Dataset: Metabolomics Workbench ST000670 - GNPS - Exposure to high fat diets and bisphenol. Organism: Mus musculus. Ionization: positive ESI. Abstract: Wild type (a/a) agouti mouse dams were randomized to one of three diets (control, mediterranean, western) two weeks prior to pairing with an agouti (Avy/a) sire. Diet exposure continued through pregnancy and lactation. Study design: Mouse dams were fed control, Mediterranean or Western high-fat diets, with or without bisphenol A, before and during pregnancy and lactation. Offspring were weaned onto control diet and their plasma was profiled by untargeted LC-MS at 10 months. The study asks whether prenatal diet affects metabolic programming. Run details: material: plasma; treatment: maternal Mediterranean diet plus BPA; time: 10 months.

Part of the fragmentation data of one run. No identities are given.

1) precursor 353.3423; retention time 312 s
strong (>30%): 149.0223 69.0730
medium (5-30%): 285.2804 127.0886 59.0646
weak (<5%): 59.0595

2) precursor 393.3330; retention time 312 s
strong (>30%): 393.3329 353.3606 150.0256 149.0232 151.0280
medium (5-30%): 169.0396 353.1976 281.1608 168.0362 353.3022

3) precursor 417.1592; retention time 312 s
strong (>30%): 417.1594 393.3337
medium (5-30%): 353.3634 147.1164 149.0221 150.0257 361.0934 229.0005 393.2969
weak (<5%): 279.1128

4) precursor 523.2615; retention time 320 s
strong (>30%): 413.2649 523.2584 159.0796
medium (5-30%): 159.0203 215.0826 131.0842 107.0502 391.2793
weak (<5%): 301.1417

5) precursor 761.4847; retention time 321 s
strong (>30%): 723.5374
medium (5-30%): 664.4642 540.4727 219.1735 761.4824 632.3312 688.3915

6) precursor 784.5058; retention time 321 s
strong (>30%): 599.5029 784.5150 723.5419
medium (5-30%): 761.5858 184.0720 761.4828 219.1728 632.3293 688.3952 664.4606

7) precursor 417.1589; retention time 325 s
strong (>30%): 366.3728
medium (5-30%): 417.1598 349.3454 331.3376
weak (<5%): 365.1907 361.1013

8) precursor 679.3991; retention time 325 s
strong (>30%): 653.4423 679.3997
medium (5-30%): 670.4658 340.3586 621.3443
weak (<5%): 119.0843 59.0621

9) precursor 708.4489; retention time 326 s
strong (>30%): 698.4984 708.4508 653.4431
medium (5-30%): 88.1125 656.1700 621.3470 385.2959
weak (<5%): 679.4037

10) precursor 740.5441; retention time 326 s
strong (>30%): 711.4943 740.5468
medium (5-30%): 88.1127 708.4501
weak (<5%): 698.4949

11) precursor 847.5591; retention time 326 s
strong (>30%): 740.5478 711.4939 847.5583
medium (5-30%): 219.1745 552.3428 770.5112 631.3184
weak (<5%): 687.3889

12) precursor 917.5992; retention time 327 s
strong (>30%): 917.6019 219.1742
medium (5-30%): 524.2765 631.3264 770.5107 888.5847 575.2631 468.2140 687.3875 217.1578

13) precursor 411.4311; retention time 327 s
strong (>30%): 388.3549 352.3560
medium (5-30%): 411.4286
weak (<5%): 366.3783

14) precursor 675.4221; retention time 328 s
strong (>30%): 675.4265
medium (5-30%): 616.1765 469.3611 615.1823 653.4379
weak (<5%): 617.1783 184.0751 653.4562 653.5045 469.3203

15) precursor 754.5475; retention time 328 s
strong (>30%): 701.5596 754.5385 184.0726
medium (5-30%): 675.4233

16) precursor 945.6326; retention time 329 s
strong (>30%): 945.6329 575.5021 787.5012 754.5405
medium (5-30%): 701.5551 219.1732 524.2785 764.4297 764.5294 770.5127

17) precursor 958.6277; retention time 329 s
strong (>30%): 958.6234 945.6349 787.5034
medium (5-30%): 800.4932 575.5055 754.5349 219.1740 524.2770 701.5542 786.4932

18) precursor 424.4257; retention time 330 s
strong (>30%): 59.0623
medium (5-30%): 239.1476 407.3818
weak (<5%): 101.0615

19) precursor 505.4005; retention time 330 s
strong (>30%): 429.3739 59.0621 492.4420 492.4045 505.3987 447.3439
medium (5-30%): 363.1696 475.2927 492.3216 419.2322

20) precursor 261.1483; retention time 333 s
strong (>30%): 149.0213
medium (5-30%): 98.9764 158.0103 88.1152 190.0926 176.0281
weak (<5%): 99.9760

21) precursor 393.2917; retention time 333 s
strong (>30%): 383.3302 149.0223 150.0257
medium (5-30%): 151.0267 366.3695 393.2870 279.0906 349.3396 168.0369 280.1631

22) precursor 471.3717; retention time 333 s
strong (>30%): 391.2834 471.3732 436.3392 149.0232
medium (5-30%): 167.0317 279.1568 419.3083 383.3275 261.1447 413.2732

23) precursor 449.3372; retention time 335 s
strong (>30%): 59.0619 447.3449
medium (5-30%): 149.0226 429.3701 289.1776
weak (<5%): 307.1904

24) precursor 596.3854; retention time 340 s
strong (>30%): 551.3256 439.2019 596.3845 495.2662
medium (5-30%): 383.1390 327.0831

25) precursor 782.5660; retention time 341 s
strong (>30%): 782.5654 752.5183
medium (5-30%): 184.0727 719.5673 569.4510 693.4478
weak (<5%): 621.3132 547.4714 185.0771 573.5309

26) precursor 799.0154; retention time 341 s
strong (>30%): 782.5641
medium (5-30%): 752.5176 184.0734 391.2827 719.5709

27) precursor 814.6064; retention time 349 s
strong (>30%): 780.5536 756.5528 184.0728
medium (5-30%): 814.6050

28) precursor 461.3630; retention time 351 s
strong (>30%): 461.3563 149.0211
medium (5-30%): 141.1650 71.0869 57.0738 321.1996 85.1024 57.0886
weak (<5%): 83.0866 149.0419

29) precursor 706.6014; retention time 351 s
strong (>30%): 184.0733
medium (5-30%): 703.5744 185.0762 186.0777

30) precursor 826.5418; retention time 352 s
strong (>30%): 706.5826
medium (5-30%): 184.0731 185.0765 808.5910 186.0780

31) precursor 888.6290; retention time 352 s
strong (>30%): 830.5694
medium (5-30%): 628.5367 184.0730

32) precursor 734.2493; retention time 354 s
strong (>30%): 725.5562 666.4818 542.4884 616.1760
medium (5-30%): 674.2308

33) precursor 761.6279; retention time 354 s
strong (>30%): 703.5742 184.0728
medium (5-30%): 616.1753 725.5533

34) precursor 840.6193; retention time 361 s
strong (>30%): 782.5704
medium (5-30%): 840.6212 184.0733 806.5673

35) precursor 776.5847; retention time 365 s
strong (>30%): 776.5794
medium (5-30%): 623.5029 764.5233 184.0724
weak (<5%): 604.5374 337.2742 706.5402

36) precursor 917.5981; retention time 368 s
strong (>30%): 917.6020 799.5143
medium (5-30%): 219.1743 794.5687 743.4517 564.3432
weak (<5%): 581.3456 362.1718 525.2837 217.1585

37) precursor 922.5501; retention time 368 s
strong (>30%): 922.5562
medium (5-30%): 633.3373 822.5038 917.6025 702.4089 799.5145
weak (<5%): 602.3568 219.1746 743.4508 820.4897

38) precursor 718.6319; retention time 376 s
strong (>30%): 184.0730
medium (5-30%): 185.0758 700.5825
weak (<5%): 716.2914

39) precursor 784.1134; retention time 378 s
strong (>30%): 184.0731
medium (5-30%): 185.0760 186.0775
weak (<5%): 124.9996

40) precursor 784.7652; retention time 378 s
strong (>30%): 184.0729 185.0759
medium (5-30%): 186.0773 782.0633

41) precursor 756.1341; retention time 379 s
strong (>30%): 184.0724
medium (5-30%): 627.5265

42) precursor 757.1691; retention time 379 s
strong (>30%): 184.0728
medium (5-30%): 185.0744

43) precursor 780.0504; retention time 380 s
strong (>30%): 579.5334
medium (5-30%): 759.5698 721.4769 758.5665 597.4838 184.0723 760.5743

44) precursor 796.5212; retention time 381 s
strong (>30%): 792.5894 796.5275 184.0728
medium (5-30%): 737.4505 758.5679 759.5698 780.5544 579.5330 651.5233 783.5750

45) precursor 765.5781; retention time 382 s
strong (>30%): 579.5340 580.5380
medium (5-30%): 624.5054
weak (<5%): 748.5486

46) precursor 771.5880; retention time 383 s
strong (>30%): 580.5369 582.5436 771.5774 579.5347 765.5453
medium (5-30%): 581.5386 184.0727 754.5569 624.5046
weak (<5%): 758.5698

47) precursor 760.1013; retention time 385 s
strong (>30%): 184.0728
medium (5-30%): 185.0759
weak (<5%): 186.0771

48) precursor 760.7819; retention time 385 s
strong (>30%): 184.0730 185.0759
medium (5-30%): 186.0773 758.1354

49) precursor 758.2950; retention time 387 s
strong (>30%): 184.0737
medium (5-30%): 756.1427 184.9608 125.0001

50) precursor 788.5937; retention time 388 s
strong (>30%): 788.5995 184.0732 784.5842
medium (5-30%): 185.0761
weak (<5%): 186.0770

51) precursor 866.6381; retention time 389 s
strong (>30%): 810.5920 808.5867 184.0729
medium (5-30%): 866.6385
weak (<5%): 185.0767

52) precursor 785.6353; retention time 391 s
strong (>30%): 184.0732
medium (5-30%): 185.0759 783.0735
weak (<5%): 124.9997

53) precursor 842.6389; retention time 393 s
strong (>30%): 784.5853
medium (5-30%): 842.6366 820.5823 184.0728

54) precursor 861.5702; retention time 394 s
strong (>30%): 784.5837
medium (5-30%): 799.5116 219.1736 842.6320 184.0727 743.4478 564.3419 798.5017

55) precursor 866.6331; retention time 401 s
strong (>30%): 808.5832 796.5823
medium (5-30%): 184.0727 866.6348

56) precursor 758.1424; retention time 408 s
strong (>30%): 184.0730 744.5881

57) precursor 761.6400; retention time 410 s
strong (>30%): 184.0731 185.0755
medium (5-30%): 759.1510 125.0000 184.9604

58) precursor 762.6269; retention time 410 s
strong (>30%): 184.0734 185.0764
medium (5-30%): 186.0777 760.1454

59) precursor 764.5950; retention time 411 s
strong (>30%): 764.5963
medium (5-30%): 579.5342 762.5894 184.0728 185.0758 186.0769
weak (<5%): 187.0798

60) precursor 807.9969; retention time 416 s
strong (>30%): 184.0728 786.5992 787.6022
medium (5-30%): 788.6075 749.5090 625.5160 185.0749
weak (<5%): 603.5344

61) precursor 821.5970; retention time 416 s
strong (>30%): 810.6003 808.5834 184.0725 811.6045
medium (5-30%): 787.6030 786.5997 773.5114 649.5179 749.5104 625.5123

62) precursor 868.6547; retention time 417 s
strong (>30%): 810.6002
medium (5-30%): 868.6529 184.0725 832.5830 821.6232

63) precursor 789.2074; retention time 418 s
strong (>30%): 184.0736
medium (5-30%): 185.0762 186.0776 579.5345

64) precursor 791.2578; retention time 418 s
strong (>30%): 789.6083 788.6074 184.0731
medium (5-30%): 185.0759 186.0774

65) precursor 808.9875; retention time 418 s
strong (>30%): 184.0728 749.5110 625.5162 791.6173
medium (5-30%): 750.5115 786.5994 789.6082 790.6133 626.5203 788.6075

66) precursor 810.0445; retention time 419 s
strong (>30%): 184.0731
medium (5-30%): 808.0073 124.9997 184.9605
weak (<5%): 524.3705

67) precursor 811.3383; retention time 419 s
strong (>30%): 184.0730
medium (5-30%): 185.0758 809.0051
weak (<5%): 124.9997

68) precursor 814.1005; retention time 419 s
strong (>30%): 184.0731 811.6029
medium (5-30%): 185.0759 186.0775

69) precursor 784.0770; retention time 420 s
strong (>30%): 184.0728
medium (5-30%): 429.3726 185.0760

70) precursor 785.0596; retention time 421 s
strong (>30%): 184.0727
medium (5-30%): 185.0759
weak (<5%): 782.5605 760.5824

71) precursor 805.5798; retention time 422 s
strong (>30%): 785.5856 786.6011 784.5844 805.5743 502.3284 506.3598 184.0730
medium (5-30%): 603.5312 787.6127 765.4788

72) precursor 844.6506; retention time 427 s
strong (>30%): 786.6013
medium (5-30%): 844.6529 184.0729 603.5337

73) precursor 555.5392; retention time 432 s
strong (>30%): 537.5328 265.2704
medium (5-30%): 266.2747 264.2672 555.5424 267.2787 519.5234
weak (<5%): 283.2816 282.2792

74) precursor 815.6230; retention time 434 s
strong (>30%): 812.6164 815.6273 184.0731
weak (<5%): 185.0763

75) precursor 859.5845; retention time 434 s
strong (>30%): 836.6150 184.0733
medium (5-30%): 800.5267 676.5350

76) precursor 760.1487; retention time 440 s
strong (>30%): 742.5332 184.0721
medium (5-30%): 601.5146 699.4904 579.5327

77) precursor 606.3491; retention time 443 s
strong (>30%): 279.1154 280.1187 336.1817 335.1782 272.2096 223.0521
medium (5-30%): 271.2057 550.2559 224.0555 494.1938

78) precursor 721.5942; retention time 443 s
strong (>30%): 580.5374
medium (5-30%): 579.5355

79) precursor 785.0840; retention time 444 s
strong (>30%): 184.0730 728.5564
medium (5-30%): 337.2736 725.5093 726.5161 601.5187 392.2925 602.5212 587.5388 579.5371

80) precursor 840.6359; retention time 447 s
strong (>30%): 840.6375 838.6278
medium (5-30%): 184.0726
weak (<5%): 185.0757 782.5674

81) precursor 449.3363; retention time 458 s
strong (>30%): 59.0618 413.2658 449.3364 149.0218
medium (5-30%): 436.3424 391.2832 279.1576 301.1359
weak (<5%): 167.0348

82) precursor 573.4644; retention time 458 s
strong (>30%): 413.2681 449.3429 573.4661 391.2862 436.3379 59.0629
medium (5-30%): 538.4956 279.1620 436.3518 449.2824

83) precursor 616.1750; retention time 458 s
strong (>30%): 575.5026 616.1788 313.2735 337.2739 610.5418
medium (5-30%): 557.1685 610.1829 339.2897 311.2590
weak (<5%): 355.0693

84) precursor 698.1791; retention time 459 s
strong (>30%): 495.2661 551.3293 607.3916 663.4539
medium (5-30%): 439.2034 383.1418 656.1757

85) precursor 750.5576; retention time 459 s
strong (>30%): 750.5588
medium (5-30%): 721.5079 88.1128
weak (<5%): 580.5372

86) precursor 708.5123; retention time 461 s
strong (>30%): 708.5125 663.4540
medium (5-30%): 607.3907 551.3279 495.2654 615.4957

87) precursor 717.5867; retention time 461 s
strong (>30%): 663.4528 708.5095 607.3898 551.3270 495.2644
medium (5-30%): 717.5870 439.2014
weak (<5%): 184.0715

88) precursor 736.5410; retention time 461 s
strong (>30%): 579.5318 736.5415 720.5533
medium (5-30%): 663.4543 708.5139 721.5087 551.3254 607.3904 74.0965 717.5916

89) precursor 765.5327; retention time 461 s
strong (>30%): 762.5993
medium (5-30%): 184.0728 102.1275

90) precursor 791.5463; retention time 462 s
strong (>30%): 765.5727 762.5985
medium (5-30%): 791.5511 129.1017 184.0723 580.5409

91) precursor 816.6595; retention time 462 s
strong (>30%): 814.6322 184.0730

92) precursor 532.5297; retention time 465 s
strong (>30%): 149.0228 515.4128
medium (5-30%): 532.5283 151.0956 391.2850 143.0145 329.2139 167.0321 279.1582

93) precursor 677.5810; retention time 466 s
strong (>30%): 617.1807 664.4605 664.5906
medium (5-30%): 677.5880 552.3350 608.4042 496.2692 59.0626 562.5583 616.1764

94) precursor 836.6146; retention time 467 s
strong (>30%): 777.5972 653.6039 776.5936 652.6013
medium (5-30%): 184.0725
weak (<5%): 833.9819

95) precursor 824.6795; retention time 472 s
strong (>30%): 822.6360 184.0728
medium (5-30%): 809.6525 750.5771 813.6854

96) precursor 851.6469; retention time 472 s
strong (>30%): 824.6505 851.6404
medium (5-30%): 184.0721 822.6403 809.6540 835.6678

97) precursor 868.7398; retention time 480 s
strong (>30%): 850.6660
medium (5-30%): 810.6018 184.0722
weak (<5%): 792.6729

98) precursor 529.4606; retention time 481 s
strong (>30%): 529.4600 436.3424 383.3305
medium (5-30%): 149.0224 391.2831 487.4415 235.1670 219.1741 167.0343
weak (<5%): 417.3374

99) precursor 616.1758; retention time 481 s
strong (>30%): 616.1769 577.5182 339.2899 313.2731
medium (5-30%): 612.5603 557.1639

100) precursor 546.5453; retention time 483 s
strong (>30%): 149.0228
medium (5-30%): 391.2835 151.0956 546.5449 167.0335 279.1620
